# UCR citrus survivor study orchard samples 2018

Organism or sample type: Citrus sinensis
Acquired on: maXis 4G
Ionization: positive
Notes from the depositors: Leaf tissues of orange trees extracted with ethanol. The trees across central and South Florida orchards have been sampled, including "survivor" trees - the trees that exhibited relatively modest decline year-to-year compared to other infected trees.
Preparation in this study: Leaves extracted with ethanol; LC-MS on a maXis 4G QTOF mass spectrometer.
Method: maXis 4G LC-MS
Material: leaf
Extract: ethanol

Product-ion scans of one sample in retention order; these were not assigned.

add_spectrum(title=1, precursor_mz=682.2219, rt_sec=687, msms=[(622.2032,100),(682.2200,55),(494.1576,55),(624.1955,54),(623.2023,41),(496.1482,38),(643.2936,23),(492.1012,22),(644.3038,22),(495.1569,20)])

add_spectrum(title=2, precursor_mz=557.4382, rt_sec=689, msms=[(557.4399,100),(123.0411,5),(555.2729,5),(321.2641,4),(355.0645,4),(554.5113,4),(81.0736,3),(237.1141,3),(341.1645,3),(141.0949,3)])

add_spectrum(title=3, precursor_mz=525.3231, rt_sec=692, msms=[(525.3215,100),(265.0840,6),(523.2855,3),(523.3990,3),(267.0954,3),(281.0714,2),(522.3606,2),(327.0490,2),(522.5672,2),(264.2146,2)])

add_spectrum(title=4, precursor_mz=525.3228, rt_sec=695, msms=[(525.3207,100),(481.3777,6),(265.0861,6),(281.0822,4),(522.5938,4),(137.0573,4),(303.1989,3),(95.0859,3),(123.0430,3),(523.2540,3)])

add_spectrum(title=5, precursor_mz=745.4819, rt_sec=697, msms=[(745.4833,100),(493.2752,27),(206.0658,19),(148.9971,17),(550.5234,14),(568.5356,10),(569.5313,8),(619.4742,7),(306.3148,7),(170.0440,7)])

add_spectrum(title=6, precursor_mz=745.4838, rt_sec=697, msms=[(745.4858,100),(568.5304,21),(493.2782,20),(550.5180,15),(206.0678,11),(569.5366,9),(148.9982,6),(494.2801,6),(619.4704,4),(324.3297,4)])

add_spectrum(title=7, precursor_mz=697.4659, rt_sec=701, msms=[(697.4677,100),(622.2000,55),(494.1493,30),(363.2144,28),(624.1987,26),(419.2395,23),(623.2007,19),(496.1482,13),(521.1400,11),(495.1577,11)])

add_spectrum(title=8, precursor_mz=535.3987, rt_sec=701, msms=[(535.3978,100),(123.0424,17),(281.0735,13),(95.0839,12),(533.2560,10),(279.1311,10),(274.1313,9),(216.1337,8),(533.4098,8),(153.0571,8)])

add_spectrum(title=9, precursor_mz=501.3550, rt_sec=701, msms=[(501.3607,100),(499.2461,37),(237.1159,14),(375.2960,12),(123.0429,11),(455.3341,10),(457.2187,10),(270.1215,10),(275.2138,9),(205.0472,8)])

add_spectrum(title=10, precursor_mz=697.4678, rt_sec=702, msms=[(573.4896,100),(697.4644,96),(622.2123,31),(574.4988,30),(363.2148,24),(575.5139,20),(494.1723,17),(494.1418,16),(624.1953,13),(695.3558,13)])

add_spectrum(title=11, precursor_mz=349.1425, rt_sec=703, msms=[(349.1441,100),(94.9815,11),(205.1124,11),(330.1632,10),(135.9265,9),(179.0374,9),(123.0425,9),(335.3447,9),(329.1993,9),(152.1059,8)])

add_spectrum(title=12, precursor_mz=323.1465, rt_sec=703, msms=[(323.1482,100),(281.0810,27),(241.0474,10),(261.9004,8),(285.1136,8),(311.1277,7),(321.1044,6),(321.1332,6),(83.0874,6),(141.0676,6)])

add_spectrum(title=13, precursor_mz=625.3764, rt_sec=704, msms=[(625.3754,100),(119.0859,20),(623.3279,17),(497.4326,9),(622.3098,7),(549.2799,6),(622.0229,6),(498.4191,4),(623.2773,3),(107.0901,3)])

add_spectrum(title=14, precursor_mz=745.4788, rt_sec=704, msms=[(745.4825,100),(148.9983,61),(206.0691,32),(619.4691,19),(743.4383,14),(621.4863,14),(568.5344,13),(385.2278,12),(742.5239,12),(597.4990,12)])

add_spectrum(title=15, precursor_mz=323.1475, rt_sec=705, msms=[(323.1476,100),(281.0801,34),(321.1504,18),(211.0928,17),(209.0744,14),(243.0653,14),(261.8948,13),(299.0878,12),(194.0749,12),(83.0767,11)])

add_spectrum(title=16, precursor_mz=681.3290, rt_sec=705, msms=[(552.4991,100),(681.3267,95),(503.2466,81),(593.2762,50),(594.2780,39),(553.5134,30),(406.2144,27),(550.2873,22),(420.2252,21),(265.0884,20)])

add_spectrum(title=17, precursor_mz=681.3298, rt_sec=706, msms=[(552.4977,100),(681.3284,97),(553.5094,65),(549.2895,32),(593.2891,27),(503.2377,26),(250.2549,23),(678.3857,20),(679.5561,20),(262.2494,18)])

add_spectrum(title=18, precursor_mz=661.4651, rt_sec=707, msms=[(661.4615,100),(181.0785,33),(658.3151,33),(133.9775,24),(335.1840,21),(157.0324,18),(384.2155,17),(608.4288,17),(350.1428,17),(643.2827,16)])

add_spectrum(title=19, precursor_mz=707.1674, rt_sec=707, msms=[(707.1689,100),(373.0974,7),(704.5319,6),(705.5349,5),(329.1454,5),(451.3499,5),(223.0605,4),(225.0411,4),(559.0301,4),(703.5375,4)])

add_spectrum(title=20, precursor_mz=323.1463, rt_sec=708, msms=[(323.1464,100),(239.0730,12),(255.0738,12),(285.1133,11),(217.0583,9),(203.0251,9),(321.1659,9),(145.1037,9),(251.9103,9),(271.0929,8)])

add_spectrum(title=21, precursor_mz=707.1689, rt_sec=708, msms=[(707.1698,100),(705.5258,5),(705.5536,5),(373.1011,5),(372.1004,3),(266.9992,3),(356.0660,3),(268.0006,3),(577.5259,3),(704.2056,3)])

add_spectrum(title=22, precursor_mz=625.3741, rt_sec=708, msms=[(625.3754,100),(622.0392,4),(277.1465,3),(497.4128,3),(623.3575,3),(329.1503,3),(622.3008,3),(177.0903,3),(210.0835,3),(185.1320,2)])

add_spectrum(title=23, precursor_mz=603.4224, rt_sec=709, msms=[(603.4244,100),(147.1174,24),(419.3094,22),(267.1618,21),(601.4173,21),(81.0693,20),(211.0912,20),(196.0062,17),(260.8659,15),(279.1550,14)])

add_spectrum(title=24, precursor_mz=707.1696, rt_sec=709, msms=[(707.1711,100),(276.2724,11),(373.0941,9),(705.4730,9),(307.1507,6),(265.2496,5),(421.0983,5),(221.1130,5),(164.0955,5),(225.0732,5)])

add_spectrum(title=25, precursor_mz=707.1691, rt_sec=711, msms=[(707.1687,100),(577.5250,17),(578.5305,16),(184.8964,13),(704.3672,13),(704.5571,12),(705.5004,10),(705.5334,10),(157.0985,9),(259.2483,9)])

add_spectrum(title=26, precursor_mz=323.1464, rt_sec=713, msms=[(323.1479,100),(281.0794,33),(241.0480,16),(299.0833,15),(255.0656,13),(239.0761,11),(252.0976,11),(261.8910,11),(282.0819,10),(271.0995,9)])

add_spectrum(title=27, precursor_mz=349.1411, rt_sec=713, msms=[(349.1443,100),(347.1824,22),(316.1906,18),(152.9258,16),(185.0961,14),(302.7803,13),(164.0783,12),(115.0544,11),(177.0909,11),(337.1295,10)])

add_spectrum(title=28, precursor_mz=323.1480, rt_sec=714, msms=[(323.1497,100),(281.0774,19),(321.1357,19),(217.0498,17),(253.0902,17),(297.1122,17),(185.0616,16),(183.0612,15),(239.0741,12),(271.0833,12)])

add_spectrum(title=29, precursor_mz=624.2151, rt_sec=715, msms=[(624.2149,100),(494.1504,58),(621.3066,41),(495.1481,33),(496.1516,29),(467.1224,27),(621.4743,24),(482.1353,24),(466.1193,24),(481.1313,20)])

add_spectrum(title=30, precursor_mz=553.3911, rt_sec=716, msms=[(553.3926,100),(550.6330,35),(532.4735,20),(551.6321,20),(260.2379,16),(298.3445,12),(123.0401,9),(533.4830,8),(278.2464,8),(514.4536,5)])
